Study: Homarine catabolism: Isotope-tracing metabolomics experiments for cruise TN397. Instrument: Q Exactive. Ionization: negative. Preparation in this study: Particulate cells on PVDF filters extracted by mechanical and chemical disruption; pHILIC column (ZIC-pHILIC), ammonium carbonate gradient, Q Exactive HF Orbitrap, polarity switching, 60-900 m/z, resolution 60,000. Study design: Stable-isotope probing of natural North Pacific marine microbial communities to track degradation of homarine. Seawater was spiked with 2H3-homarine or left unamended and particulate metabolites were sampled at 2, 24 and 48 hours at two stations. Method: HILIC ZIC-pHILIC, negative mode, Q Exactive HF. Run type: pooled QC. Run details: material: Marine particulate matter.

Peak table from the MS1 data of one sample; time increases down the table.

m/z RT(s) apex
241.1448 81 6.4e4
237.0357 82 2.9e5
269.2128 82 1.1e5
119.0354 82 1.0e5
215.1652 82 9.1e4
273.0031 82 8.1e4
197.1544 82 7.4e4
179.0569 82 6.0e4
291.1970 83 1.8e5
267.1969 83 1.2e5
205.1232 83 1.1e5
331.1921 83 9.5e4
334.2110 83 6.8e4
251.0517 83 6.3e4
241.1811 83 5.8e4
61.0099 83 5.3e4
185.1543 84 1.6e5
263.1657 84 1.5e5
349.2026 84 1.3e5
139.0167 84 9.0e4
337.2391 84 7.7e4
203.0935 84 7.0e4
179.0709 84 1.4e5
309.2077 84 7.8e4
203.0134 84 6.9e4
178.0727 84 4.6e4
238.1280 84 4.2e4
76.9869 85 4.2e5
69.0083 85 2.5e5
333.2077 85 2.3e5
323.2233 85 1.2e5
329.1285 85 8.7e4
401.0883 85 8.2e4
80.0243 85 7.9e4
213.1495 85 7.6e4
336.3279 85 7.2e4
151.0505 85 5.9e4
227.0010 85 4.2e4
118.9916 86 2.4e5
377.2338 86 1.3e5
117.0196 86 1.0e5
79.0290 86 9.7e4
211.1337 86 8.6e4
188.0574 86 6.3e4
169.1227 86 5.5e4
227.1654 86 4.6e4
253.1450 86 4.0e4
173.1178 87 2.4e5
146.0464 87 8.0e4
99.0553 87 5.9e4
117.9278 87 5.4e4
205.1596 88 2.0e5
187.1336 88 1.1e5
61.0277 88 1.1e5
148.9519 88 7.2e4
305.1763 88 5.9e4
347.1871 88 5.9e4
115.0139 88 5.4e4
225.1134 88 4.9e4
207.0299 88 4.4e4
363.1821 88 4.3e4
313.1451 89 1.1e5
165.0915 89 9.1e4
134.0589 89 8.6e4
211.0736 89 8.5e4
173.0050 90 1.4e5
351.2182 90 1.1e5
199.0976 90 1.1e5
63.9995 90 1.0e5
288.9979 90 9.0e4
126.0300 90 6.7e4
95.9751 90 4.8e4
85.0032 91 9.7e4
199.1339 91 8.2e4
177.0916 92 3.3e5
225.0074 92 1.6e5
221.0820 92 1.0e5
78.9178 92 7.0e4
283.6378 92 6.3e4
283.6304 92 5.3e4
319.1404 93 4.5e5
61.1154 93 2.7e5
166.0618 93 9.1e4
230.1049 93 7.0e4
201.1130 93 5.4e4
159.0306 93 5.0e4
96.0557 94 3.4e5
177.0777 94 2.2e5
161.0826 94 1.6e5
146.0352 94 1.3e5
174.0780 94 1.2e5
173.0227 94 1.1e5
159.1020 94 9.7e4
228.0889 94 8.6e4
149.0826 94 8.2e4
183.1022 94 7.9e4
61.0368 94 7.4e4
198.0783 95 1.8e5
141.0007 95 1.7e5
200.0939 95 1.4e5
183.0672 95 1.1e5
164.0824 95 8.7e4
196.0626 95 7.6e4
96.0445 95 7.3e4
212.2389 95 7.1e4
228.0698 95 6.9e4
124.0041 95 5.5e4
178.0618 95 5.2e4
179.0346 96 1.2e5
185.1179 96 9.7e4
311.1871 96 9.7e4
163.0758 96 8.9e4
226.9969 96 6.6e4
82.9599 96 5.7e4
221.1547 96 5.2e4
243.1717 96 1.7e5
375.1668 96 1.1e5
419.2088 96 8.5e4
214.9687 97 2.2e5
141.0912 97 8.6e4
214.0809 98 1.7e5
216.9656 98 1.0e5
291.1606 98 8.0e4
112.0143 98 5.8e4
132.0194 98 4.8e4
61.0024 99 3.5e5
159.0068 99 2.1e5
135.0555 99 1.6e5
165.0188 99 1.4e5
191.0934 99 1.0e5
158.0717 99 9.9e4
211.9124 99 9.8e4
157.0109 99 9.3e4
248.7664 99 8.1e4
212.2357 99 6.2e4
249.1780 99 5.1e4
170.0467 99 4.2e4
197.0816 100 4.4e5
116.0245 100 2.1e5
148.0621 100 1.4e5
201.1494 100 1.2e5
151.0393 100 1.1e5
153.0914 100 7.4e4
93.0194 100 6.0e4
139.0757 100 4.1e4
421.1722 100 4.0e4
242.1764 101 2.8e5
94.0400 101 9.7e4
134.0589 101 8.3e4
187.0734 101 6.8e4
176.0825 101 5.7e4
239.1131 101 5.3e4
176.0573 101 4.4e4
171.1021 102 3.0e5
325.2027 102 5.3e4
209.0821 102 4.3e4
145.0862 103 1.7e5
117.0197 103 1.1e5
143.0355 103 8.3e4
329.1248 103 6.4e4
211.0737 103 6.1e4
95.9751 103 5.5e4
134.0545 103 4.5e4
191.0571 103 4.3e4
185.0274 104 8.4e4
119.0490 104 8.0e4
173.1178 104 6.9e4
147.0839 105 7.9e4
150.0302 105 7.8e4
152.0346 105 6.6e4
96.0444 105 5.8e4
115.0504 105 5.8e4
137.0542 105 4.7e4
112.9846 106 2.0e5
229.1559 106 1.5e5
199.0736 106 6.9e4
147.0305 106 6.9e4
131.0436 106 5.4e4
158.0547 106 4.5e4
147.0556 106 4.4e4
227.0925 107 3.5e5
114.9353 107 8.4e4
237.0894 107 5.4e4
300.1823 108 1.8e5
179.0344 108 9.9e4
127.0755 108 4.7e4
199.0976 108 4.0e4
169.0511 109 6.1e4
228.1608 109 4.7e4
255.0878 110 2.8e5
160.0836 110 6.9e4
224.9849 112 1.5e5
199.0069 112 1.1e5
179.0380 112 8.0e4
93.0003 112 5.0e4
111.0442 112 4.2e4
137.0236 113 2.9e5
129.0548 113 2.1e5
211.0973 113 6.9e4
183.1023 114 1.3e5
107.0492 114 9.5e4
180.0332 114 8.2e4
248.7661 114 6.1e4
150.0301 114 5.4e4
141.0660 114 4.9e4
226.9872 114 4.9e4
375.1309 114 4.5e4
99.0553 114 4.3e4
108.0445 114 4.2e4
163.0395 115 1.0e5
336.3279 115 6.6e4
114.9353 116 6.8e4
287.1293 116 5.9e4
165.0188 116 5.4e4
153.0188 116 4.9e4
305.1248 117 1.5e5
61.0359 117 1.1e5
215.0928 117 8.0e4
138.0188 118 1.9e5
159.1022 118 5.1e4
98.9547 118 3.1e5
214.0813 118 1.2e5
125.0711 118 4.5e4
184.0624 119 1.2e5
216.0891 119 1.1e5
117.0195 119 8.6e4
157.0116 119 6.3e4
61.0369 119 5.8e4
227.2017 119 5.7e4
230.1050 119 5.6e4
228.0891 119 5.2e4
211.0737 119 5.0e4
131.0705 120 3.1e5
185.0825 120 1.2e5
157.0863 120 1.1e5
137.0712 120 6.2e4
196.0627 120 5.8e4
193.0729 120 4.6e4
219.0524 121 9.7e4
213.0436 121 8.9e4
122.0714 121 8.2e4
241.0723 121 4.9e4
113.0599 123 7.6e4
123.9621 123 4.4e4
61.0431 124 5.9e4
173.1178 125 1.3e5
238.1278 125 6.6e4
66.0166 125 5.0e4
126.0301 125 4.5e4
137.0542 125 4.4e4
122.0350 126 4.3e5
76.9869 126 3.7e5
104.0244 126 1.7e5
245.1035 126 1.1e5
213.0739 126 1.0e5
203.0934 126 7.7e4
127.0392 126 6.1e4
291.1094 126 6.0e4
227.1401 126 5.0e4
117.9278 126 4.0e4
179.0569 127 6.7e4
139.0617 127 5.9e4
116.0344 127 5.8e4
178.0618 127 4.5e4
193.1080 128 1.6e5
398.2105 128 5.2e4
116.9335 128 4.1e4
249.1783 128 5.4e4
61.0176 129 4.2e5
115.0391 129 1.7e5
68.0243 129 7.9e4
431.2447 129 7.0e4
248.7664 129 6.2e4
169.0865 129 6.2e4
199.1050 131 9.3e4
237.1245 132 4.2e5
215.1182 132 1.4e5
283.1191 132 1.1e5
164.8993 132 8.8e4
115.0503 132 6.4e4
175.0020 132 4.2e4
80.0107 132 4.0e4
61.0272 133 1.1e5
162.9023 133 1.0e5
112.0506 133 7.8e4
261.1350 133 6.9e4
227.0928 133 5.0e4
74.9897 134 4.4e5
92.0206 134 3.4e5
93.0179 134 2.5e5
235.1091 134 7.3e4
125.0712 134 6.2e4
187.0735 134 5.2e4
113.0235 135 7.2e4
146.0546 135 7.2e4
147.0304 135 6.0e4
150.0302 135 5.3e4
237.0896 135 4.8e4
214.0808 136 1.1e5
156.9959 136 7.3e4
227.0567 136 4.5e4
187.0611 137 3.5e5
122.0350 137 3.2e5
150.0012 137 2.9e5
201.1244 137 2.7e5
173.0455 137 2.0e5
199.0613 137 1.8e5
159.1021 137 1.6e5
231.1352 137 1.4e5
143.0706 137 1.3e5
201.0771 137 1.0e5
187.0978 137 7.8e4
149.0826 137 7.5e4
225.1609 137 6.8e4
141.0549 137 6.4e4
221.1546 137 5.9e4
164.0653 137 5.5e4
114.0552 137 5.0e4
134.0351 138 4.1e5
85.0284 138 4.0e5
117.0548 138 2.7e5
129.0549 138 2.6e5
172.0622 138 2.5e5
187.1086 138 1.9e5
207.1027 138 1.9e5
245.0670 138 1.8e5
221.0681 138 1.5e5
111.0078 138 1.3e5
99.0441 138 1.3e5
417.2291 138 9.6e4
117.0195 138 9.2e4
199.0736 138 8.2e4
204.0888 138 7.8e4
97.0285 138 7.5e4
251.1046 138 6.9e4
61.0046 138 6.8e4
108.0445 138 6.5e4
111.0442 138 6.4e4
228.0698 138 6.0e4
176.0825 138 6.0e4
125.0598 138 5.7e4
96.0445 138 5.2e4
226.9830 138 4.4e4
147.0558 138 4.2e4
182.0124 138 3.1e5
99.0078 138 1.2e5
186.1135 138 8.5e4
196.0625 138 5.7e4
289.0934 139 1.1e5
213.0738 139 9.1e4
182.0943 139 5.7e4
134.0464 141 6.5e4
152.9856 141 4.6e4
74.9927 142 6.1e4
80.0243 143 4.6e4
188.0575 144 5.1e4
206.0465 146 4.2e4
126.0300 147 6.4e4
112.9845 148 4.4e4
239.1131 148 5.0e4
127.0028 148 4.8e4
80.0107 148 4.5e4
108.0323 148 4.2e4
293.1768 150 5.9e4
189.0891 150 4.0e4
213.0891 151 7.5e4
129.0299 151 4.5e4
68.0243 152 7.2e4
191.0568 152 5.4e4
122.0350 153 3.9e5
154.9979 153 8.9e4
119.0354 153 8.7e4
146.0465 153 7.0e4
78.9178 153 6.4e4
238.1278 153 5.3e4
146.0546 153 5.2e4
93.0193 153 4.9e4
143.0706 154 4.8e4
90.9703 154 4.2e4
61.0360 156 1.2e5
117.0196 156 5.6e4
96.0193 156 5.6e4
111.0078 156 4.9e4
228.0890 156 4.7e4
99.0441 156 4.2e4
61.0273 157 1.1e5
178.0617 157 6.1e4
146.9652 157 4.8e4
99.0554 158 5.6e4
107.0491 158 4.5e4
193.0730 158 4.0e4
196.0627 159 6.4e4
117.0195 159 6.1e4
197.0830 159 4.5e4
154.0616 159 4.4e4
110.0714 159 4.4e4
122.0350 159 4.7e5
108.0193 159 2.6e5
125.0711 159 6.1e4
80.0243 159 5.4e4
